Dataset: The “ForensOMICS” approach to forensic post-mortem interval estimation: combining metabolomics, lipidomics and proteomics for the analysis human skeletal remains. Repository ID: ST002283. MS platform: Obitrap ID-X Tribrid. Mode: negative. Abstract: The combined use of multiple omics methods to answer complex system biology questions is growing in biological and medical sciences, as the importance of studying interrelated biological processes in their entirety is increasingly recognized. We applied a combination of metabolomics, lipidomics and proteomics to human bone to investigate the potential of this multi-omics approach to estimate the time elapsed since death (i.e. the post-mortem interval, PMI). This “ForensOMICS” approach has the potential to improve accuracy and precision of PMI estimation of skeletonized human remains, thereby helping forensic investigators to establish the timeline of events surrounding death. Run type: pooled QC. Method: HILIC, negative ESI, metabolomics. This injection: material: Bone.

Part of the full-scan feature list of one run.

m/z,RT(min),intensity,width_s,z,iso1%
574.495,8.24,2.4e5,5,1,43
601.514,8.24,1.5e5,5,1,37
956.703,8.24,1.2e5,39,-,-
847.664,8.24,1.1e5,8,-,-
892.654,8.24,8.6e4,8,-,-
985.693,8.24,7.8e4,11,1,90
1027.704,8.24,5.1e4,36,-,-
436.875,8.24,4.8e4,26,-,-
723.576,8.25,2.1e5,6,1,52
931.721,8.25,1.2e5,21,1,71
802.626,8.25,7.7e4,6,-,-
942.712,8.25,6.1e4,16,-,-
1014.707,8.26,1.8e5,5,1,60
957.736,8.26,1.6e5,10,-,-
599.318,8.26,7.2e4,4,-,-
875.621,8.26,6.8e4,9,1,71
720.408,8.26,6.2e4,20,-,-
1046.715,8.26,5.4e4,40,-,-
609.344,8.26,2.0e5,5,1,42
891.653,8.26,9.8e4,7,-,-
848.667,8.26,8.1e4,7,-,-
951.667,8.26,5.1e4,33,-,-
805.578,8.27,1.5e5,5,-,-
817.578,8.27,1.4e5,6,1,58
795.558,8.27,5.6e4,5,-,-
709.560,8.28,1.2e5,5,1,41
958.740,8.28,9.5e4,16,-,-
874.574,8.28,8.0e4,6,1,47
899.634,8.28,5.8e4,6,-,-
873.565,8.28,4.9e4,4,-,-
622.539,8.29,7.5e4,5,-,-
826.565,8.29,5.2e4,6,-,-
962.556,8.31,6.9e4,7,-,-
1020.699,8.31,6.8e4,8,-,-
900.588,8.32,2.4e5,6,1,38
821.612,8.32,2.3e5,8,1,70
610.539,8.32,2.2e5,7,1,44
899.581,8.32,2.1e5,5,-,-
799.584,8.32,2.0e5,5,1,55
843.593,8.32,1.4e5,5,-,-
939.600,8.32,1.3e5,5,1,55
1096.883,8.32,1.1e5,5,-,-
822.573,8.32,8.2e4,5,-,-
743.602,8.32,6.6e4,6,1,73
948.659,8.32,6.5e4,4,-,-
907.645,8.32,6.1e4,33,-,-
600.510,8.32,5.9e4,6,-,-
794.600,8.32,4.9e4,4,-,-
1007.588,8.32,4.8e4,6,-,-
945.573,8.32,4.6e4,4,-,-
893.564,8.33,1.8e5,5,1,51
835.590,8.33,1.8e5,3,1,61
933.582,8.33,1.0e5,5,1,67
416.282,8.33,8.9e4,36,1,29
821.568,8.33,8.5e4,5,-,-
861.581,8.33,8.4e4,5,1,58
968.574,8.33,6.7e4,6,-,-
1001.570,8.33,5.4e4,5,-,-
901.638,8.34,4.9e4,26,-,-
793.596,8.35,8.7e4,5,-,-
1001.688,8.35,5.9e4,40,-,-
575.539,8.35,5.3e4,12,-,-
944.687,8.36,2.2e5,18,-,-
991.630,8.36,1.9e5,6,1,58
732.438,8.36,1.7e5,79,-,-
985.612,8.36,1.4e5,6,1,59
795.633,8.36,1.0e5,5,1,57
1053.600,8.36,8.9e4,5,1,61
1062.742,8.36,8.7e4,5,1,64
740.602,8.36,8.5e4,8,1,48
848.628,8.36,6.6e4,12,-,-
1059.618,8.36,6.0e4,6,1,56
1168.921,8.36,5.3e4,5,-,-
975.674,8.36,4.9e4,9,-,-
845.628,8.37,1.7e5,6,1,56
837.636,8.37,1.3e5,4,-,-
1033.713,8.37,1.2e5,16,-,-
369.157,8.37,1.2e5,330,1,27
913.609,8.37,7.3e4,9,1,66
644.379,8.37,5.7e4,55,-,-
1193.935,8.37,5.0e4,12,-,-
494.359,8.39,1.6e5,188,-,-
1059.728,8.39,1.5e5,11,1,75
1002.693,8.39,4.6e4,4,-,-
549.523,8.40,1.2e5,14,-,-
840.624,8.40,9.4e4,5,-,-
643.374,8.40,8.4e4,30,-,-
519.388,8.40,8.2e4,58,-,-
959.598,8.40,7.6e4,5,1,54
1027.585,8.40,6.1e4,5,1,57
887.598,8.40,4.9e4,6,-,-
815.638,8.41,2.3e5,9,1,53
917.705,8.41,2.1e5,5,1,62
725.606,8.41,1.9e5,5,1,42
1017.757,8.41,1.3e5,12,1,64
965.614,8.41,1.1e5,5,1,59
769.614,8.41,5.8e4,14,1,71
618.350,8.41,5.1e4,10,-,-
819.612,8.42,8.4e4,5,1,52
868.649,8.42,5.4e4,7,-,-
783.596,8.43,2.6e5,5,1,45
805.578,8.43,1.2e5,5,1,74
655.495,8.43,7.8e4,6,1,47
759.575,8.44,9.5e4,9,-,-
954.647,8.44,5.6e4,29,-,-
627.474,8.45,5.5e4,10,-,-
799.584,8.46,2.1e5,5,-,-
744.552,8.46,1.3e5,5,1,35
780.564,8.46,8.1e4,13,-,-
740.626,8.46,6.2e4,7,-,-
588.510,8.46,5.8e4,4,-,-
1012.710,8.46,5.0e4,27,-,-
944.727,8.46,4.6e4,4,-,-
899.581,8.47,2.5e5,5,1,49
694.597,8.47,7.7e4,6,1,54
877.588,8.47,6.0e4,4,1,64
1097.885,8.47,5.6e4,5,-,-
598.539,8.48,2.5e5,6,1,40
893.564,8.48,1.9e5,5,1,53
681.509,8.48,1.8e5,11,1,40
1095.880,8.48,1.7e5,6,-,-
961.551,8.48,1.1e5,5,-,-
967.567,8.48,8.6e4,5,1,55
881.629,8.48,7.9e4,5,-,-
931.682,8.48,6.8e4,6,-,-
948.658,8.48,5.7e4,4,-,-
743.639,8.48,5.2e4,5,-,-
1088.757,8.48,5.1e4,14,1,60
568.529,8.49,8.0e4,5,1,40
1029.538,8.49,5.8e4,6,1,55
955.700,8.50,1.8e5,35,-,-
739.623,8.50,8.9e4,9,-,-
987.566,8.50,8.2e4,7,1,66
825.600,8.51,2.0e5,6,1,73
919.581,8.51,1.6e5,6,1,58
851.622,8.51,1.4e5,7,-,-
1121.895,8.51,1.3e5,6,1,83
847.580,8.51,8.3e4,5,1,59
1055.553,8.51,7.1e4,6,1,41
993.583,8.51,6.8e4,6,-,-
974.672,8.51,6.1e4,3,-,-
903.604,8.51,5.6e4,6,-,-
844.631,8.51,4.6e4,15,-,-
982.720,8.52,2.5e5,32,-,-
913.691,8.52,1.9e5,19,-,-
925.596,8.52,1.8e5,6,1,62
852.623,8.52,1.3e5,6,1,50
841.648,8.52,5.1e4,6,1,57
808.626,8.53,1.5e5,5,-,-
1034.725,8.53,1.2e5,7,-,-
1022.718,8.53,8.3e4,38,-,-
757.558,8.53,7.1e4,7,1,50
637.503,8.53,4.6e4,5,-,-
1047.730,8.54,1.2e5,30,-,-
1023.737,8.54,9.6e4,62,-,-
733.552,8.54,9.5e4,11,1,47
1002.703,8.54,5.8e4,8,-,-
933.736,8.55,1.9e5,11,1,66
1004.707,8.55,8.4e4,31,-,-
912.681,8.55,6.8e4,21,-,-
653.581,8.55,6.1e4,6,-,-
811.569,8.55,5.2e4,12,-,-
883.640,8.55,4.7e4,13,-,-
800.623,8.56,1.6e5,5,1,63
680.510,8.56,6.9e4,7,-,-
742.568,8.56,6.0e4,10,-,-
650.866,8.56,5.6e4,27,-,-
674.462,8.57,1.1e5,5,1,48
918.709,8.57,7.7e4,6,-,-
929.679,8.57,5.8e4,17,-,-
1011.707,8.57,5.4e4,25,-,-
374.905,8.57,4.9e4,30,-,-
653.490,8.58,1.4e5,6,1,52
959.752,8.58,1.4e5,19,1,76
911.677,8.58,1.1e5,30,-,-
663.518,8.58,9.2e4,6,1,24
977.688,8.58,7.9e4,27,-,-
944.725,8.58,7.7e4,5,-,-
910.666,8.58,6.8e4,9,-,-
858.718,8.58,5.8e4,6,-,-
644.460,8.58,5.2e4,5,-,-
1176.080,8.58,4.9e4,3,1,84
649.550,8.59,2.0e5,6,1,46
564.533,8.59,1.1e5,6,1,31
1029.720,8.59,1.1e5,45,-,-
704.546,8.59,8.3e4,9,1,48
853.655,8.59,6.1e4,5,-,-
740.497,8.59,5.0e4,3,-,-
732.552,8.59,4.7e4,4,-,-
707.526,8.60,1.4e5,6,1,61
672.576,8.60,9.1e4,6,1,66
646.459,8.60,5.2e4,6,-,-
676.517,8.60,5.1e4,5,-,-
935.676,8.61,1.8e5,21,-,-
1005.719,8.61,1.4e5,62,-,-
919.706,8.61,1.3e5,19,-,-
1021.714,8.61,1.3e5,44,-,-
943.722,8.61,1.1e5,6,-,-
1024.734,8.61,5.9e4,11,-,-
654.565,8.61,5.2e4,4,-,-
